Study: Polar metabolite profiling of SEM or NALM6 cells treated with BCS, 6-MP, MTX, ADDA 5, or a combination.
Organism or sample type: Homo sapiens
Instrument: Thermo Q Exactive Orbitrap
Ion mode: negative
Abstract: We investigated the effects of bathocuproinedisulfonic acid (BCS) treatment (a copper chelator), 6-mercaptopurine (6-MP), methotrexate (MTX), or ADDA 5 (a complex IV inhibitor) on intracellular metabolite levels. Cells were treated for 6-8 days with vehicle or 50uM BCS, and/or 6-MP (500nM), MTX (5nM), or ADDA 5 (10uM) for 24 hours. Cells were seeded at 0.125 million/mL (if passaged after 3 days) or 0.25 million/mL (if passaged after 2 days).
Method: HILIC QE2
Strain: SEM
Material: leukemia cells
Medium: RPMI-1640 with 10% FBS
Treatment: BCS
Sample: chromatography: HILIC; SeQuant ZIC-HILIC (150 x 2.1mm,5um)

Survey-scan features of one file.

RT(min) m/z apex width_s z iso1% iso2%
9.93 435.078 1.0e7 15 1 18 4
9.93 171.008 3.9e7 13 1 3 -
9.93 197.987 3.4e7 26 1 9 5
9.97 431.077 7.5e6 17 1 18 -
9.97 475.067 5.4e6 16 1 23 4
9.98 363.034 3.4e6 13 - - -
10.08 426.023 5.4e6 13 1 10 4
10.10 164.057 1.4e7 20 1 6 1
10.13 87.009 2.5e7 4 - - -
10.18 85.029 6.9e6 9 - - -
10.18 83.014 3.8e6 9 - - -
10.20 277.943 9.2e6 18 1 7 9
10.20 606.075 7.7e6 12 1 20 6
10.22 117.021 4.4e6 15 - - -
10.25 87.009 5.3e7 4 - - -
10.25 101.025 1.0e7 20 - - -
10.25 130.024 4.9e6 12 - - -
10.27 165.041 1.7e7 22 1 6 -
10.29 408.047 5.5e6 19 - - -
10.30 147.031 1.2e8 20 1 6 -
10.30 129.021 9.3e7 20 - - -
10.30 99.009 1.2e7 20 1 5 -
10.30 75.009 3.7e6 7 - - -
10.32 191.021 1.1e8 20 1 7 -
10.32 87.009 5.6e7 12 1 3 1
10.32 209.031 3.7e7 19 1 7 -
10.32 111.010 2.0e7 22 1 5 1
10.32 401.058 1.6e7 16 1 15 4
10.32 419.068 1.3e7 15 1 14 -
10.32 85.029 1.0e7 9 - - -
10.32 383.047 9.7e6 16 1 13 3
10.32 71.014 3.6e6 9 - - -
10.34 391.033 9.5e6 19 1 16 5
10.34 426.955 5.8e6 21 1 17 8
10.35 409.043 2.2e7 19 - - -
10.35 427.054 1.8e7 16 1 13 4
10.35 426.057 4.0e6 18 - - -
10.39 75.009 1.4e7 4 - - -
10.47 425.038 7.8e6 14 1 17 -
10.49 207.015 3.1e7 15 1 7 2
10.49 407.028 9.0e6 13 1 12 -
10.52 163.026 3.7e7 15 1 6 -
10.52 75.009 3.1e7 12 1 2 -
10.52 423.023 1.3e7 12 1 14 -
10.52 415.037 3.6e6 12 1 14 5
10.52 422.026 3.3e6 13 - - -
10.57 245.972 3.9e6 15 1 9 5
10.74 105.020 2.2e7 7 - - -
10.76 393.012 5.7e6 19 1 12 -
10.76 395.028 3.3e6 12 1 14 4
10.78 363.002 3.4e6 10 1 13 4
10.79 179.057 2.5e7 15 1 7 1
10.79 133.016 1.9e7 12 - - -
10.84 273.073 3.9e6 13 1 11 1
11.01 136.034 8.0e6 6 - - -
11.10 263.475 6.3e6 13 2 20 -
11.10 565.049 5.2e6 13 - - -
11.11 135.031 3.2e8 19 1 5 1
11.11 207.015 5.6e7 18 1 7 2
11.11 505.988 2.2e7 14 1 12 4
11.11 527.958 7.8e6 15 1 23 15
11.11 735.982 3.4e6 13 1 29 19
11.13 426.021 3.3e6 14 1 13 4
11.18 422.027 2.2e7 25 - - -
11.18 423.023 9.5e7 23 1 14 3
11.33 105.020 6.4e6 18 1 3 -
11.35 132.032 2.6e7 12 1 5 1
11.35 175.037 1.8e7 12 1 5 1
11.50 422.038 3.2e6 25 1 10 -
11.57 335.007 4.4e6 12 - - -
11.58 119.000 1.1e7 16 1 3 1
11.75 425.038 7.9e6 10 1 15 -
11.79 427.054 1.1e7 10 1 14 4
11.80 165.041 7.2e7 15 1 6 1
11.80 88.988 1.6e7 4 - - -
11.82 209.031 2.7e7 15 1 7 2
11.82 147.031 3.2e6 18 - - -
11.87 307.011 1.1e7 12 1 7 2
11.90 175.026 8.6e7 6 1 7 -
11.90 394.965 1.9e7 3 1 15 8
11.90 257.981 8.8e6 3 1 13 11
11.90 207.015 8.5e6 6 1 7 -
11.90 145.016 5.9e6 6 1 6 -
11.90 105.020 3.5e6 6 - - -
11.90 129.021 3.1e6 51 - - -
11.92 88.988 5.9e7 15 1 2 1
11.95 148.956 6.3e6 15 1 3 1
11.97 220.940 1.1e7 12 - - -
11.97 298.917 5.4e6 12 - - -
12.10 205.000 6.6e6 17 1 7 2
12.15 96.960 3.8e6 6 - - -
12.20 482.961 4.4e6 15 1 10 4
12.27 154.016 9.4e6 15 1 6 -
12.42 207.015 3.4e6 15 1 7 2
12.68 304.079 5.9e6 11 1 12 -
12.68 286.068 3.3e6 11 1 12 3
12.73 197.987 2.7e8 18 1 8 4
12.75 153.998 1.0e8 18 1 6 4
12.75 124.000 1.5e7 16 1 5 4
12.75 106.997 9.3e6 16 1 8 6
12.75 152.990 5.2e6 18 1 10 12
12.75 122.992 3.4e6 18 1 6 22
12.85 213.982 3.6e6 18 - - -
13.13 116.984 1.9e7 27 1 3 1
13.28 361.042 3.8e6 17 1 14 3
13.36 394.965 1.0e8 3 1 17 8
13.36 257.981 3.2e7 3 1 12 16
13.36 175.026 2.5e7 6 1 7 1
13.36 306.985 2.5e7 3 1 13 9
13.36 153.998 1.7e7 6 1 6 5
13.36 135.031 4.1e6 6 1 4 -
13.36 138.987 3.9e6 6 - - -
13.41 189.005 9.1e6 14 1 7 1
13.51 347.026 5.1e6 17 1 14 -
13.56 198.005 3.7e6 74 1 8 2
13.79 127.005 3.6e6 18 1 6 1
13.97 320.063 5.5e6 12 1 12 2
13.97 302.052 4.5e6 12 1 11 2
14.10 289.020 5.4e6 17 1 12 2
14.69 173.105 3.4e6 23 1 7 -
15.86 410.960 1.2e7 20 1 17 8
18.60 100.986 5.6e6 9 - - -
18.64 122.969 4.3e7 39 - - -
18.64 188.940 4.0e7 35 - - -
18.64 166.958 6.1e6 38 - - -
18.64 145.985 3.7e6 38 - - -
18.67 162.961 1.2e8 35 1 1 -
18.67 228.932 1.2e8 32 1 3 2
18.67 268.924 4.1e7 29 - - -
18.69 400.868 8.1e7 26 1 5 2
18.69 334.896 7.6e7 28 - - -
18.69 294.904 6.4e7 28 - - -
18.69 440.861 3.5e7 27 1 5 3
18.69 367.882 2.3e7 24 1 5 -
18.69 506.832 2.1e7 25 1 6 3
18.69 612.799 1.9e7 25 - - -
18.69 824.728 1.3e7 23 1 11 -
18.69 546.824 1.2e7 25 1 6 -
18.69 930.693 6.6e6 23 - - -
18.69 738.759 3.5e6 25 - - -
18.71 685.778 3.6e6 22 1 13 -
18.72 718.763 7.7e6 23 1 9 3
18.72 314.900 3.2e6 23 - - -
18.74 347.886 2.6e7 25 - - -
18.74 559.815 5.2e6 21 - - -
18.74 632.795 4.3e6 20 1 12 -
18.74 665.780 4.3e6 21 1 12 -
18.74 202.953 3.8e6 35 - - -
18.84 100.986 6.0e6 15 - - -
19.23 244.906 3.5e6 14 1 3 7
19.28 204.914 4.5e6 17 1 2 7
19.33 138.943 3.6e6 26 1 1 8
19.41 220.888 6.5e6 23 1 2 1
19.53 116.961 6.3e6 34 - - -
19.53 236.862 5.7e6 23 1 2 23
